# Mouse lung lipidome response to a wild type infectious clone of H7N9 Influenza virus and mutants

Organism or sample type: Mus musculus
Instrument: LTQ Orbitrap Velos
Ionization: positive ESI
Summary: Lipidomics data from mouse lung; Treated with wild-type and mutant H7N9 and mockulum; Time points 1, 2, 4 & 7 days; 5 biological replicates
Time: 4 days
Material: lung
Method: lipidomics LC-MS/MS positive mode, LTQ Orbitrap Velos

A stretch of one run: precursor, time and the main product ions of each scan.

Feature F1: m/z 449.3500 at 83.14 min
strong (>30%): 141.055 142.073 289.222 290.184 291.122 308.214 309.164 431.391
medium (5-30%): 85.113 143.082 361.284 389.260 403.355 432.392

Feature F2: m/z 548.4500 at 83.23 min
strong (>30%): 449.422 488.333 530.487 531.397
medium (5-30%): 305.161 306.228 418.283 448.396 475.410 489.355 490.364 493.223 512.311 513.178

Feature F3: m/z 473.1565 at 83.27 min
strong (>30%): 195.035 237.082
medium (5-30%): 103.075 116.968 123.041 209.078 255.118 267.119 281.133 296.938 325.162 341.157 361.154 417.216

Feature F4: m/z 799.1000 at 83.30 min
strong (>30%): 739.606 740.684 780.809 781.723
medium (5-30%): 184.005 547.355 604.883 669.518 710.809 711.633 738.116 755.578 756.590 763.165

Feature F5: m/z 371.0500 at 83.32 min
strong (>30%): 259.129 328.960 353.165 355.102
medium (5-30%): 111.059 128.999 146.958 195.008 241.186 255.080 294.967 310.891 352.278 354.227

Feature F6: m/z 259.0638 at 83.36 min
strong (>30%): 156.962 217.086 241.245
medium (5-30%): 123.116 175.190 185.208 189.123 199.178 202.979 216.267 223.215 229.076 231.231 242.158

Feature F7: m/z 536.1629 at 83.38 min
strong (>30%): 149.044 281.050 299.060 415.035
medium (5-30%): 167.054 221.083 223.062 320.918 326.963 341.016 344.974 359.027 417.855 476.868

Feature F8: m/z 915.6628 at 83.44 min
strong (>30%): 469.312
medium (5-30%): 469.983 855.814 897.025 897.879
weak (<5%): 483.506 856.637 857.428 879.872 880.891 898.873

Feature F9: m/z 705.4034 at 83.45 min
strong (>30%): 184.072 259.064
medium (5-30%): 100.111 123.041 181.083 195.097 197.077 255.119 453.220 469.327 579.358
weak (<5%): 256.999 460.082 512.892

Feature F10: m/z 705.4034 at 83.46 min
strong (>30%): 258.938 469.336
medium (5-30%): 184.070 579.420 631.471 645.609 687.602 688.391
weak (<5%): 501.356 575.398 617.427 644.984 647.526 686.779

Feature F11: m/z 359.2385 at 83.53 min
strong (>30%): 341.201 342.217
medium (5-30%): 123.059 163.153 211.179 255.138 271.250 285.230 299.297 301.180 313.200 317.257 323.198 331.143

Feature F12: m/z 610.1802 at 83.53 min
strong (>30%): 355.068
medium (5-30%): 149.044 221.083 239.094 281.050 283.262 285.008 299.060 344.974 400.983 415.035 418.993
weak (<5%): 167.055 266.997

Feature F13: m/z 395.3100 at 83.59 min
strong (>30%): 377.262
medium (5-30%): 123.113 151.074 191.193 193.096 251.085 295.170 307.232 321.216 335.202 337.151 349.233 359.415 378.172

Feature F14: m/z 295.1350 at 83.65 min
strong (>30%): 237.072 277.221
medium (5-30%): 123.085 137.044 149.180 177.201 179.152 235.130 249.236 253.152 259.183 267.298 278.135
weak (<5%): 207.154

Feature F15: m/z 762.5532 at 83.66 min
strong (>30%): 100.112 184.072
medium (5-30%): 495.263 551.325 607.387
weak (<5%): 124.999 185.076

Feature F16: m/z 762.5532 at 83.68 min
strong (>30%): 663.484
medium (5-30%): 184.001 607.442 744.529
weak (<5%): 577.590 664.422 745.522

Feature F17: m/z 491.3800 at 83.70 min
strong (>30%): 473.375
medium (5-30%): 333.201 361.254 392.303 403.312 417.344 431.379 433.401 435.226 446.369 450.125 455.274 474.387 482.941

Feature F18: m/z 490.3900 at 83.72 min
strong (>30%): 391.280 445.401 455.284 472.351 473.408
medium (5-30%): 405.331 428.431 430.320 431.282 432.318 433.335 450.052 454.437 481.658

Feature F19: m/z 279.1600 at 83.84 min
strong (>30%): 205.001 261.150
medium (5-30%): 148.978 166.977 219.092 221.079 223.103 233.188 243.214 262.185
weak (<5%): 203.078 235.199 237.146 251.146

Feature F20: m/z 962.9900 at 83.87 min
strong (>30%): 905.062 927.870 945.869
medium (5-30%): 663.841 769.139 827.561 881.006 882.752 903.654 930.734 935.915 940.610 944.828 946.654

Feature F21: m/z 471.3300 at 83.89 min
strong (>30%): 237.088 271.189 339.289 383.297 397.284 411.298 413.298 453.286 454.189
medium (5-30%): 209.105 270.249 325.172 341.210 435.293

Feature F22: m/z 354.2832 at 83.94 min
strong (>30%): 103.043 175.083
medium (5-30%): 337.214

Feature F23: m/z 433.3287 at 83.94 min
strong (>30%): 98.984 149.023
medium (5-30%): 208.952 210.949
weak (<5%): 239.000

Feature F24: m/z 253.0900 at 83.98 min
strong (>30%): 108.926 168.983
medium (5-30%): 100.112 126.937 132.962 195.035 211.030
weak (<5%): 109.101 116.968 150.973 179.067 195.099 211.152 235.166

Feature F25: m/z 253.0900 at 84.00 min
strong (>30%): 210.955 235.126
medium (5-30%): 168.949 192.976 195.102 207.171 217.186
weak (<5%): 123.082 137.104 150.970 153.074 165.185 197.103 236.164

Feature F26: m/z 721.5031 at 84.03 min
strong (>30%): 184.072
medium (5-30%): 185.076 255.122
weak (<5%): 100.111 115.990 131.926 137.056 165.020 168.852 181.082 251.132 404.815 435.365 456.432

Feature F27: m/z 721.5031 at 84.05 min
strong (>30%): 591.424 661.554 663.518 703.574
medium (5-30%): 479.549 517.403 547.582 561.334 578.546 597.590 623.637 633.517 685.653 704.538

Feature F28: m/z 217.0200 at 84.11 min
strong (>30%): 155.006 157.009 173.076 175.974 199.033
medium (5-30%): 129.074 135.034 147.124 156.140 158.002 159.082 161.178 175.163 185.074

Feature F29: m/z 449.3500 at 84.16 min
strong (>30%): 97.101 100.111 109.101 123.080 123.117 149.023 150.026 151.028 151.147 157.943 361.304 431.324
medium (5-30%): 179.037 415.420

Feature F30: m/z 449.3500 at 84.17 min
strong (>30%): 141.057 142.131 289.091 290.171 291.162 309.227 431.424
medium (5-30%): 85.086 99.125 143.082 307.181 308.201 389.318 432.746

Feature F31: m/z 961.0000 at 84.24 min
strong (>30%): 943.877 961.004
medium (5-30%): 662.734 756.718 772.713 785.972 831.588 841.851 900.767 903.013 915.963 925.693 926.365 943.031

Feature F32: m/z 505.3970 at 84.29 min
strong (>30%): 445.351 487.461
medium (5-30%): 283.284 285.141 311.294 349.377 375.356 417.457 447.365 459.447 470.522 486.756 488.389 496.146

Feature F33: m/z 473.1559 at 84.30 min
strong (>30%): 195.035 237.082
medium (5-30%): 103.075 116.968 123.041 209.078 255.120 296.940 341.156 361.155 399.195 417.217
weak (<5%): 267.119 325.158

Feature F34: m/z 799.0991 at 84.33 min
strong (>30%): 738.721 739.686 740.778 780.755 781.684
medium (5-30%): 184.153 525.540 605.009 711.692 737.753 741.810 755.604 756.659 763.917

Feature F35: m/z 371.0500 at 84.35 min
strong (>30%): 259.118 328.922 353.145 355.069
medium (5-30%): 129.064 146.981 194.961 241.071 255.189 268.215 294.997 311.169 352.238 354.210

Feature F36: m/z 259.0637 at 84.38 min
strong (>30%): 199.152 217.038 241.175 242.243
medium (5-30%): 157.012 171.137 175.135 185.185 201.206 203.248 213.259 216.188 223.175 227.222

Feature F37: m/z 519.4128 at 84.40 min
strong (>30%): 459.373 501.435 519.413
medium (5-30%): 255.063 313.003 403.271 419.366 445.296 460.530 461.318 474.242 483.501 502.318 503.224

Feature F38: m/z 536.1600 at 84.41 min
strong (>30%): 149.044 281.050 299.060 415.035 476.868
medium (5-30%): 167.054 221.083 223.062 320.918 341.017 344.975 359.027 417.855 503.106

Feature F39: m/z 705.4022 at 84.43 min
strong (>30%): 184.072 259.064
medium (5-30%): 123.041 181.083 195.098 453.219 469.326 579.358
weak (<5%): 209.078 253.135 327.079 464.985 536.738 636.447

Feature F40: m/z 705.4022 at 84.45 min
strong (>30%): 259.043 469.364
medium (5-30%): 184.047 579.430 645.595 687.679
weak (<5%): 383.277 470.139 573.599 575.397 631.616 647.427 686.695 688.640

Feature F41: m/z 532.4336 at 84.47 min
strong (>30%): 514.407 515.393
medium (5-30%): 402.323 433.391 458.349 472.377 474.333 475.497 487.410
weak (<5%): 251.136 403.298 488.487 496.470 497.557

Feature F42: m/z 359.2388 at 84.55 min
strong (>30%): 341.171 342.281
medium (5-30%): 211.181 255.214 271.171 277.318 285.180 299.066 302.222 303.254 313.294 314.231 317.238 323.250

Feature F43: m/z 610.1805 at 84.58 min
strong (>30%): 355.068
medium (5-30%): 149.044 221.083 239.094 281.050 283.262 285.008 299.060 400.983 415.035 418.993
weak (<5%): 167.054 266.997 344.975

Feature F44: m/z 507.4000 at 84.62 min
strong (>30%): 462.371 489.410
medium (5-30%): 393.412 419.315 433.365 447.335 448.327 449.316 450.088 461.481 471.416 490.326 498.734
weak (<5%): 463.317

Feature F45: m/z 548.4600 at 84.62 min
strong (>30%): 100.112
medium (5-30%): 101.115 305.136 306.139 548.467
weak (<5%): 111.947 181.082 210.144 227.061 277.011 318.396 393.970 400.891 431.771

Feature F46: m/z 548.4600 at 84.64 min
strong (>30%): 449.374 530.503 531.475
medium (5-30%): 305.206 306.216 418.366 448.362 460.504 474.544 475.486 488.545 490.207 491.204 503.498

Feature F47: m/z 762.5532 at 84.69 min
strong (>30%): 100.112 184.072
medium (5-30%): 495.263 551.325 607.388
weak (<5%): 124.999 185.076 663.451

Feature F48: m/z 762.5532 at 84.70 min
strong (>30%): 663.478
medium (5-30%): 184.027 607.390 744.690 745.623
weak (<5%): 577.618 664.448 702.688 719.641 743.716

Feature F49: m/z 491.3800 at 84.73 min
strong (>30%): 431.336 473.405
medium (5-30%): 377.390 391.439 403.148 417.384 433.379 435.184 445.437 446.301 450.096 455.261 474.369 483.008

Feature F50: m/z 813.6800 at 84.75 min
strong (>30%): 184.017 628.612 795.824
medium (5-30%): 753.699 754.753 755.730 795.091 796.799
weak (<5%): 606.671 627.702 630.945 673.606 728.441 756.718

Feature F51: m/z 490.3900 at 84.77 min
strong (>30%): 391.304 430.458 445.352 472.358 473.345
medium (5-30%): 405.249 427.361 429.740 431.283 432.240 433.406 450.062 454.538 455.237

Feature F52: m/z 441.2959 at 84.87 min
strong (>30%): 283.228 315.219 367.243 381.285 383.295 423.318 424.327
medium (5-30%): 251.150 269.192 309.176 311.222 353.163 395.409 405.404

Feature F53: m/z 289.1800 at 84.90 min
strong (>30%): 106.086 172.971 174.914
medium (5-30%): 104.992 107.089 116.909 144.940 179.073 224.965 227.200 228.203 229.033 271.167 271.204

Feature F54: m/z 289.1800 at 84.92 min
strong (>30%): 106.135 228.798 271.155
medium (5-30%): 107.088 189.214 224.979 227.222 229.993 231.188 243.134 245.255 247.282 261.194 272.170

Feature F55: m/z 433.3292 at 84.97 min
strong (>30%): 85.092 127.064 141.068 275.047 289.057 320.890 322.876
medium (5-30%): 99.063 148.951 293.135 307.152 319.012 415.328 416.245

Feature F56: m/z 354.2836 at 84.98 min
strong (>30%): 103.077 175.080
medium (5-30%): 336.396 337.234

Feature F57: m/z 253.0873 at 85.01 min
strong (>30%): 108.926 168.983
medium (5-30%): 100.112 116.968 126.937 132.962 150.973 195.035 211.030
weak (<5%): 109.101 179.067 195.100 217.157 235.165

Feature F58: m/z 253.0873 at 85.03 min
strong (>30%): 210.993 235.185
medium (5-30%): 169.031 179.179 193.074 195.087 207.227 217.150
weak (<5%): 123.127 151.142 197.209 221.223 236.173

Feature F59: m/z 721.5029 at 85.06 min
strong (>30%): 184.072
medium (5-30%): 100.112 185.075
weak (<5%): 161.087 173.121 255.119 269.753 270.834 302.105 368.270 435.036 449.709 550.634 635.111

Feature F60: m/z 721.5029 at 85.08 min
strong (>30%): 661.497 703.525
medium (5-30%): 184.046 517.309 575.435 591.446 597.551 603.368 623.632 633.507 647.540 663.147 664.404 704.553
